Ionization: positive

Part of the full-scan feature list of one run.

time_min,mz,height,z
0.62,213.014,5.0e3,-
0.63,110.008,1.0e4,-
0.63,166.071,4.6e3,-
0.63,229.155,1.1e4,-
0.63,555.018,9.9e3,1
0.63,321.012,4.0e3,-
0.64,276.984,1.5e4,-
0.64,230.983,1.4e4,-
0.64,145.514,8.2e3,-
0.64,118.086,6.2e3,-
0.64,203.149,4.1e3,-
0.64,132.076,2.0e4,-
0.64,212.009,1.8e4,2
0.64,460.956,1.7e4,1
0.64,276.987,1.5e4,-
0.64,328.954,1.3e4,1
0.64,272.007,1.2e4,-
0.64,444.985,9.2e3,1
0.64,136.508,8.6e3,-
0.64,145.512,7.7e3,-
0.64,274.039,7.3e3,-
0.64,287.979,5.9e3,-
0.64,652.981,5.8e3,1
0.64,558.926,5.7e3,-
0.64,308.027,5.6e3,-
0.64,189.005,3.8e3,-
0.64,201.955,3.7e3,-
0.65,407.029,8.1e3,1
0.65,404.999,5.4e3,-
0.65,520.981,5.0e3,-
0.65,438.979,4.1e3,-
0.65,294.101,4.0e3,-
0.65,334.116,6.6e3,1
0.66,282.119,2.4e4,-
0.66,150.077,8.2e3,-
0.66,404.993,5.5e3,-
0.67,383.014,2.1e4,1
0.67,360.023,7.6e3,-
0.67,420.961,4.6e3,-
0.68,154.042,2.9e4,-
0.68,130.050,2.6e4,-
0.68,110.034,2.1e4,-
0.68,250.025,9.0e3,-
0.68,343.020,6.9e3,-
0.68,288.962,5.6e3,-
0.68,221.014,5.5e3,1
0.68,158.154,5.2e3,1
0.68,320.030,4.9e3,-
0.68,125.517,4.6e3,-
0.68,172.014,4.6e3,-
0.68,269.529,4.0e3,-
0.68,241.156,8.5e3,-
0.68,273.041,8.4e3,-
0.68,232.013,7.4e3,-
0.68,255.003,7.2e3,-
0.68,296.031,6.2e3,-
0.68,223.032,4.5e3,-
0.68,257.063,4.2e3,-
0.69,273.038,7.8e3,-
0.69,278.020,5.0e3,-
0.71,174.991,4.2e3,-
0.72,249.152,7.1e3,1
0.72,227.066,5.9e3,-
0.73,281.086,5.6e3,-
0.75,203.034,1.1e4,-
0.75,220.023,6.5e3,-
0.76,255.942,4.8e3,-
0.77,257.975,5.4e3,-
0.77,247.044,4.7e3,-
0.79,262.060,5.5e3,-
0.79,206.048,1.1e4,1
0.79,412.979,7.7e3,1
0.79,108.536,3.9e3,-
0.81,118.122,5.6e3,-
0.81,397.003,4.5e3,1
0.81,364.065,8.2e3,-
0.81,388.065,7.5e3,-
0.81,181.024,6.9e3,-
0.82,346.019,1.1e4,-
0.82,210.018,8.1e3,1
0.82,196.987,6.8e3,-
0.82,213.510,4.1e3,-
0.82,258.130,3.8e3,-
0.82,347.037,1.2e4,-
0.82,380.995,9.3e3,-
0.82,192.007,7.3e3,-
0.82,180.539,6.5e3,-
0.82,399.004,4.1e3,-
0.83,171.534,2.6e4,2
0.83,405.057,1.5e4,2
0.83,203.007,1.0e4,-
0.83,386.083,5.4e3,2
0.83,590.088,4.6e3,1
0.83,345.001,3.7e3,-
0.83,313.051,2.3e4,1
0.83,264.051,1.7e4,2
0.83,162.530,1.4e4,-
0.83,625.062,4.6e3,1
0.84,573.099,1.0e4,1
0.84,251.084,9.7e3,-
0.84,373.562,5.6e3,2
0.84,527.094,5.4e3,1
0.84,213.122,4.1e3,-
0.84,401.049,1.5e4,-
0.84,283.024,1.2e4,-
0.85,216.017,7.7e3,-
0.85,156.981,4.2e3,-
0.85,464.096,1.8e4,1
0.85,562.066,3.9e3,1
0.86,338.052,4.8e3,-
0.86,91.054,3.0e4,1
0.86,95.049,2.8e4,-
0.86,204.061,1.3e4,-
0.86,118.064,7.9e3,-
0.86,121.064,6.7e3,-
0.87,266.033,3.4e4,-
0.87,250.054,4.3e3,-
0.87,318.000,7.1e3,-
0.87,349.985,4.5e3,-
0.88,248.149,1.5e4,1
0.90,137.045,9.4e3,-
0.90,360.024,5.6e3,-
0.91,189.007,8.2e3,-
0.91,322.076,8.0e3,1
0.92,216.053,2.2e4,1
0.92,344.059,7.1e3,-
0.92,132.102,2.2e4,1
0.92,86.096,1.7e4,-
0.92,275.090,3.9e3,-
0.96,236.073,1.3e4,-
0.96,118.122,4.7e3,-
0.96,233.112,7.7e3,-
0.96,255.942,6.8e3,-
0.96,255.000,3.7e3,-
0.97,176.036,1.4e4,-
1.00,86.096,3.0e4,1
1.00,347.149,2.0e4,1
1.00,432.237,1.8e4,1
1.00,319.155,1.3e4,-
1.00,470.185,1.2e4,1
1.00,275.090,1.2e4,-
1.00,399.110,9.0e3,-
1.00,200.076,7.8e3,1
1.00,360.181,7.3e3,1
1.00,229.087,5.8e3,1
1.00,232.026,4.8e3,-
1.00,268.020,4.7e3,-
1.00,454.217,4.2e3,1
1.00,265.113,4.2e3,-
1.00,301.143,2.1e4,1
1.00,385.127,1.1e4,-
1.00,234.065,9.6e3,-
1.00,300.004,8.0e3,1
1.00,233.043,7.3e3,-
1.00,327.054,5.8e3,-
1.00,364.139,5.5e3,1
1.00,292.083,5.0e3,-
1.00,488.195,3.8e3,1
1.00,170.065,3.6e3,-
1.01,359.042,5.3e3,-
1.01,318.016,4.3e3,-
1.02,88.953,2.1e4,-
1.02,198.942,1.4e4,-
1.02,77.039,1.3e4,-
1.02,194.154,1.1e4,-
1.02,318.877,1.0e4,-
1.02,280.098,7.4e3,-
1.02,297.925,5.5e3,-
1.03,613.158,6.1e3,1
1.04,300.009,5.6e3,-
1.04,308.084,3.7e3,-
1.04,326.056,9.1e3,2
1.05,307.084,2.3e4,2
1.05,267.059,8.2e3,-
1.05,345.030,4.2e3,2
1.06,261.057,4.3e3,-
1.07,255.003,3.8e3,-
1.08,195.963,5.6e3,-
1.09,128.951,1.3e4,-
1.09,158.961,4.4e3,-
1.10,165.048,4.7e3,-
1.11,241.156,3.6e3,-
1.12,257.979,1.0e4,-
1.15,255.000,4.2e3,-
1.16,255.945,9.2e3,-
1.16,311.122,3.9e3,1
1.17,276.143,4.3e3,1
1.20,159.968,1.3e4,-
1.20,215.092,6.6e3,-
1.22,255.942,9.2e3,-
1.24,236.070,1.7e4,-
1.24,290.087,7.3e3,1
1.25,268.103,3.5e4,1
1.25,257.975,1.1e4,-
1.25,108.536,4.2e3,-
1.25,289.927,5.5e3,-
1.26,136.061,1.5e4,-
1.26,158.028,2.2e4,-
1.26,239.969,3.8e3,-
1.27,236.073,1.7e4,-
